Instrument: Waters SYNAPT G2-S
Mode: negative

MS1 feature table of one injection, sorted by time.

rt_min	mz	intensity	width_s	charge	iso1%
0.71	145.062	1.5e3	24	-	-
0.77	284.990	4.4e2	32	-	-
0.85	163.062	1.4e3	13	-	-
0.85	189.005	1.3e3	45	-	-
0.85	289.068	1.1e3	21	-	-
0.85	127.052	7.6e2	32	-	-
0.91	340.067	1.3e3	15	-	-
0.99	208.974	1.4e3	15	-	-
0.99	397.003	7.8e2	24	-	-
0.99	251.077	6.9e2	20	-	-
1.05	213.002	1.1e3	17	-	-
1.05	281.061	1.0e3	20	-	-
1.05	180.913	6.4e2	20	-	-
1.05	387.018	5.6e2	20	-	-
1.11	293.087	1.1e3	20	-	-
1.11	267.016	4.6e2	28	-	-
1.11	286.036	4.2e2	20	-	-
1.19	329.005	1.5e3	20	-	-
1.19	353.049	1.4e3	13	-	-
1.19	110.025	1.1e3	12	-	-
1.19	314.051	5.0e2	20	-	-
1.25	421.007	1.1e3	32	-	-
1.25	248.968	1.1e3	20	-	-
1.25	218.012	1.0e3	17	-	-
1.25	314.939	9.6e2	24	-	-
1.25	323.039	8.8e2	37	-	-
1.25	121.029	3.9e2	25	-	-
1.33	347.946	1.3e3	20	-	-
1.33	281.028	1.2e3	13	-	-
1.33	445.978	8.6e2	17	-	-
1.33	325.016	7.9e2	32	-	-
1.33	340.992	6.8e2	24	-	-
1.33	242.066	6.1e2	20	-	-
1.33	481.062	5.2e2	20	-	-
1.33	332.959	4.8e2	17	-	-
1.33	174.078	4.3e2	24	-	-
1.33	471.071	3.7e2	25	-	-
1.38	198.077	1.4e3	17	-	-
1.38	400.961	1.2e3	21	-	-
1.38	327.085	1.0e3	25	-	-
1.38	339.031	7.3e2	37	-	-
1.46	346.055	1.4e3	15	-	-
1.46	485.088	1.2e3	17	-	-
1.46	451.108	8.4e2	20	-	-
1.46	152.071	6.6e2	24	-	-
1.46	689.075	5.6e2	20	-	-
1.46	186.930	4.4e2	44	-	-
1.52	667.093	1.4e3	15	-	-
1.52	103.040	1.3e3	20	-	-
1.52	651.097	1.0e3	17	-	-
1.52	433.124	9.1e2	15	-	-
1.52	116.929	8.3e2	53	-	-
1.52	351.092	4.1e2	28	-	-
1.58	311.039	1.5e3	12	-	-
1.58	439.026	1.1e3	20	-	-
1.66	234.992	1.4e3	20	-	-
1.66	397.075	8.5e2	24	-	-
1.72	217.072	1.0e3	22	-	-
1.80	187.061	1.5e3	24	-	-
1.86	293.034	1.4e3	13	-	-
1.86	152.036	1.4e3	24	-	-
1.86	273.062	1.2e3	22	-	-
1.86	171.030	9.9e2	25	-	-
1.86	431.119	9.6e2	21	-	-
1.94	264.091	1.5e3	21	-	-
1.94	331.101	1.4e3	26	-	-
1.94	260.023	1.4e3	34	-	-
1.94	338.089	1.1e3	33	-	-
2.00	403.124	1.5e3	16	-	-
2.00	116.072	1.3e3	38	-	-
2.00	103.004	1.3e3	87	-	-
2.00	374.157	1.2e3	16	-	-
2.00	322.097	1.1e3	17	-	-
2.06	443.118	1.4e3	42	-	-
2.06	417.140	1.3e3	54	-	-
2.06	386.111	1.3e3	26	-	-
2.06	455.118	1.1e3	38	-	-
2.15	174.056	6.4e2	55	-	-
2.43	299.023	1.4e3	29	-	-
2.43	437.108	1.1e3	24	-	-
2.43	479.120	1.1e3	24	-	-
2.43	391.161	1.0e3	24	-	-
2.43	209.045	8.8e2	38	-	-
2.49	219.065	1.6e3	16	-	-
2.49	332.117	1.5e3	17	-	-
2.49	419.156	1.4e3	54	-	-
2.49	301.039	1.4e3	21	-	-
2.49	221.045	9.5e2	21	-	-
2.49	151.076	6.5e2	41	-	-
2.55	455.153	1.6e3	24	-	-
2.55	331.012	9.3e2	38	-	-
2.55	467.121	8.4e2	24	-	-
2.55	283.117	6.5e2	24	-	-
2.63	441.140	1.6e3	43	-	-
2.63	429.139	1.4e3	46	-	-
2.63	447.188	1.2e3	38	-	-
2.63	245.139	1.2e3	29	-	-
2.63	427.161	1.1e3	17	-	-
2.63	157.014	9.6e2	37	-	-
2.97	345.119	1.4e3	74	-	-
2.97	465.136	5.8e2	37	-	-
3.03	181.087	4.6e2	32	-	-
3.11	403.196	1.5e3	17	-	-
3.11	419.192	7.1e2	32	-	-
3.11	473.202	7.0e2	45	-	-
3.11	213.113	5.9e2	22	-	-
3.11	179.055	5.3e2	54	-	-
3.17	256.119	1.0e3	46	-	-
3.17	333.136	9.7e2	36	-	-
3.17	461.106	9.2e2	29	-	-
3.17	331.140	9.0e2	24	-	-
3.17	134.061	7.5e2	34	-	-
3.17	197.118	6.2e2	17	-	-
3.17	246.039	5.8e2	34	-	-
3.17	273.170	3.5e2	17	-	-
3.25	299.023	1.2e3	25	-	-
3.25	471.149	7.3e2	45	-	-
3.25	411.093	5.0e2	29	-	-
3.31	309.132	1.4e3	29	-	-
3.31	507.148	1.3e3	25	-	-
3.31	269.102	1.2e3	29	-	-
3.31	263.091	1.1e3	29	-	-
3.31	209.046	1.0e3	25	-	-
3.31	289.166	8.9e2	29	-	-
3.31	417.177	7.0e2	54	-	-
3.31	269.140	7.0e2	45	-	-
3.31	523.206	5.8e2	37	-	-
3.31	270.136	4.5e2	32	-	-
3.39	333.191	7.7e2	42	-	-
3.45	407.194	1.5e3	34	-	-
3.45	441.139	8.8e2	36	-	-
3.45	423.129	8.4e2	89	-	-
3.45	493.130	4.3e2	29	-	-
3.45	353.122	3.4e2	20	-	-
3.51	477.181	1.3e3	25	-	-
3.51	497.240	1.2e3	15	-	-
3.51	349.094	1.2e3	25	-	-
3.51	283.157	1.1e3	17	-	-
3.51	162.024	9.2e2	32	-	-
3.59	103.004	1.1e3	17	-	-
3.59	431.228	1.0e3	36	-	-
3.59	359.172	9.0e2	29	-	-
3.59	497.191	7.8e2	42	-	-
3.59	157.014	7.6e2	37	-	-
3.59	251.092	7.5e2	49	-	-
3.59	151.076	6.1e2	29	-	-
3.59	465.141	5.3e2	29	-	-
3.65	457.170	1.0e3	25	-	-
3.65	449.108	8.7e2	70	-	-
3.65	414.166	6.6e2	13	-	-
3.65	233.082	5.5e2	66	-	-
3.65	297.135	3.7e2	29	-	-
3.73	235.100	1.2e3	17	-	-
3.73	333.157	1.1e3	17	-	-
3.73	497.109	7.9e2	40	-	-
3.73	317.161	7.1e2	61	-	-
3.73	389.182	5.2e2	37	-	-
3.79	461.070	1.2e3	25	-	-
3.79	491.195	1.2e3	33	-	-
3.79	253.106	1.1e3	20	-	-
3.79	519.148	9.3e2	42	-	-
3.79	505.135	5.3e2	49	-	-
3.79	521.125	4.4e2	40	-	-
3.79	493.175	3.8e2	37	-	-
3.87	373.187	7.9e2	74	-	-
3.87	467.119	7.5e2	52	-	-
3.87	394.095	5.8e2	37	-	-
3.87	305.102	5.6e2	25	-	-
3.93	191.072	9.9e2	42	-	-
3.93	197.119	8.9e2	20	-	-
3.93	407.132	5.1e2	25	-	-
3.93	261.077	4.2e2	53	-	-
3.99	479.117	1.4e3	15	-	-
4.07	343.104	8.4e2	28	-	-
4.07	102.957	2.7e2	32	-	-
4.13	341.034	1.1e3	28	-	-
4.13	179.071	8.5e2	42	-	-
4.13	465.136	7.7e2	25	-	-
4.13	311.023	6.0e2	57	-	-
4.13	316.947	5.6e2	32	-	-
4.13	322.134	5.2e2	28	-	-
4.13	299.023	4.6e2	49	-	-
4.21	242.997	1.5e3	21	-	-
4.21	528.117	1.4e3	24	-	-
4.21	271.028	6.9e2	20	-	-
4.21	217.087	3.7e2	35	-	-
4.26	539.250	1.1e3	33	-	-
4.26	279.086	6.9e2	17	-	-
4.26	473.103	3.5e2	20	-	-
4.26	415.193	3.3e2	25	-	-
4.34	401.180	1.3e3	15	-	-
4.34	455.190	1.1e3	12	-	-
4.34	409.112	8.2e2	17	-	-
4.34	493.132	7.2e2	20	-	-
4.34	387.128	5.6e2	25	-	-
4.34	316.122	4.2e2	25	-	-
4.40	407.136	6.0e2	37	-	-
4.40	479.191	5.2e2	57	-	-
4.46	439.161	1.3e3	28	-	-
4.46	377.182	1.3e3	20	-	-
